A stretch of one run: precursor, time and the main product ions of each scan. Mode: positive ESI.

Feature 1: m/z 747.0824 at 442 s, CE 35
big peaks (above 30% of base peak): 641.315, 729.133, 533.712, 701.303

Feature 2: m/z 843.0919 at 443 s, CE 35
big peaks (above 30% of base peak): 544.684

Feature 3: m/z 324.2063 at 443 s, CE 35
big peaks (above 30% of base peak): 269.295 | mid-size peaks (5-30%): 268.268 | small peaks (below 5%): 229.138, 156.987, 212.989, 145.012, 284.136, 190.939

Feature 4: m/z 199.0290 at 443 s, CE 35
big peaks (above 30% of base peak): 157.949, 181.097 | mid-size peaks (5-30%): 111.005, 96.963, 96.003, 156.132, 72.000, 81.106, 92.940, 99.996, 134.865, 152.943, 171.117, 69.059, 180.144 | small peaks (below 5%): 113.955, 90.959

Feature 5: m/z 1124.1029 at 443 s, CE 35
big peaks (above 30% of base peak): 892.065, 878.970

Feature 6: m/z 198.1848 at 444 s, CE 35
big peaks (above 30% of base peak): 120.996, 99.857, 163.077, 82.987, 180.112, 114.004, 92.984, 135.024, 140.163 | mid-size peaks (5-30%): 95.043, 85.948, 174.862, 141.929, 162.200, 81.007, 69.062, 125.152, 111.134, 128.140, 169.852, 129.064 | small peaks (below 5%): 109.887, 123.018

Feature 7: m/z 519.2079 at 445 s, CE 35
big peaks (above 30% of base peak): 340.473

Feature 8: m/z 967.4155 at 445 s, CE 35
big peaks (above 30% of base peak): 912.298

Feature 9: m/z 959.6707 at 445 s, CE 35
big peaks (above 30% of base peak): 940.818, 927.364

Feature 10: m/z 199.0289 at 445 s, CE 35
big peaks (above 30% of base peak): 181.088, 157.976, 111.035, 85.918, 68.981 | mid-size peaks (5-30%): 128.980, 96.065, 80.898, 135.986, 96.925, 156.993, 90.874, 115.037, 98.111, 121.967

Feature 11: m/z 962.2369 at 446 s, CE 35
big peaks (above 30% of base peak): 507.600 | mid-size peaks (5-30%): 769.625, 759.596

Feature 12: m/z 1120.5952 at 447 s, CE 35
big peaks (above 30% of base peak): 766.999, 878.180 | mid-size peaks (5-30%): 995.295, 528.475, 535.551

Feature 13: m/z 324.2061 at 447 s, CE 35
big peaks (above 30% of base peak): 269.163, 268.221 | mid-size peaks (5-30%): 307.191 | small peaks (below 5%): 280.027, 241.271

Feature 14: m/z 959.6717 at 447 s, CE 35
big peaks (above 30% of base peak): 592.277, 252.908, 922.604

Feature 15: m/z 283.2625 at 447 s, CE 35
big peaks (above 30% of base peak): 265.182 | mid-size peaks (5-30%): 213.200, 259.959, 265.975, 177.060, 239.056, 241.924, 165.198, 121.089, 141.009, 151.169, 133.043 | small peaks (below 5%): 210.840

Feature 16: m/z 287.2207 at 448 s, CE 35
big peaks (above 30% of base peak): 269.187, 199.054, 246.060 | mid-size peaks (5-30%): 245.307, 215.234, 278.917, 149.114, 189.083 | small peaks (below 5%): 175.227

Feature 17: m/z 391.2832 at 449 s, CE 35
big peaks (above 30% of base peak): 149.088, 150.070, 278.986, 279.971 | mid-size peaks (5-30%): 166.957, 350.995, 260.873, 347.130, 374.374 | small peaks (below 5%): 373.315, 167.792, 361.206

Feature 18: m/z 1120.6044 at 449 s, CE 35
big peaks (above 30% of base peak): 990.190 | mid-size peaks (5-30%): 420.109, 837.535

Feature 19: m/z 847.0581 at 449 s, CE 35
big peaks (above 30% of base peak): 828.955, 254.918, 249.802

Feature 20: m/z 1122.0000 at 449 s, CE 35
big peaks (above 30% of base peak): 890.200, 990.045 | mid-size peaks (5-30%): 737.691, 764.303, 935.589, 877.998, 778.191

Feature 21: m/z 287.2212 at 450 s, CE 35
big peaks (above 30% of base peak): 262.123, 210.809, 207.966, 268.886 | mid-size peaks (5-30%): 226.845, 241.222, 245.254, 241.948, 175.215, 225.129, 124.830

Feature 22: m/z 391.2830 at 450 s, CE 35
big peaks (above 30% of base peak): 148.981 | mid-size peaks (5-30%): 260.889, 378.000, 167.173, 280.117, 279.097, 351.027 | small peaks (below 5%): 261.976

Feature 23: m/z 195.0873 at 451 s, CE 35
big peaks (above 30% of base peak): 137.953 | mid-size peaks (5-30%): 173.979, 177.048, 154.049 | small peaks (below 5%): 132.979, 88.927, 180.027, 148.810, 116.110

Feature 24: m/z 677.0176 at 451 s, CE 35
big peaks (above 30% of base peak): 649.668, 617.142

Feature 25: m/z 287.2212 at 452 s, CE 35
big peaks (above 30% of base peak): 199.155, 269.001, 175.036, 227.033 | mid-size peaks (5-30%): 207.254, 241.223, 219.203, 245.994, 121.016

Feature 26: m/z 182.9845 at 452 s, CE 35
big peaks (above 30% of base peak): 141.899

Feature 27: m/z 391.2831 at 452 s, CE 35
big peaks (above 30% of base peak): 260.822, 280.182, 167.008, 279.148, 350.916 | mid-size peaks (5-30%): 364.380, 375.032, 150.030, 275.939

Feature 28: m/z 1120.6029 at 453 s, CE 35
big peaks (above 30% of base peak): 996.228, 660.107, 990.064, 733.185 | mid-size peaks (5-30%): 466.921

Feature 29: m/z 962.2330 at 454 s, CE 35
big peaks (above 30% of base peak): 953.609, 943.599 | mid-size peaks (5-30%): 793.151, 804.161, 634.832 | small peaks (below 5%): 926.184

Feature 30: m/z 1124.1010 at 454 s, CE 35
big peaks (above 30% of base peak): 418.063, 1089.945, 992.432 | mid-size peaks (5-30%): 376.737, 323.932

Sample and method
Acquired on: LTQ-FT (Thermo Fisher Scientific)
Sample: a blank or control run
Study: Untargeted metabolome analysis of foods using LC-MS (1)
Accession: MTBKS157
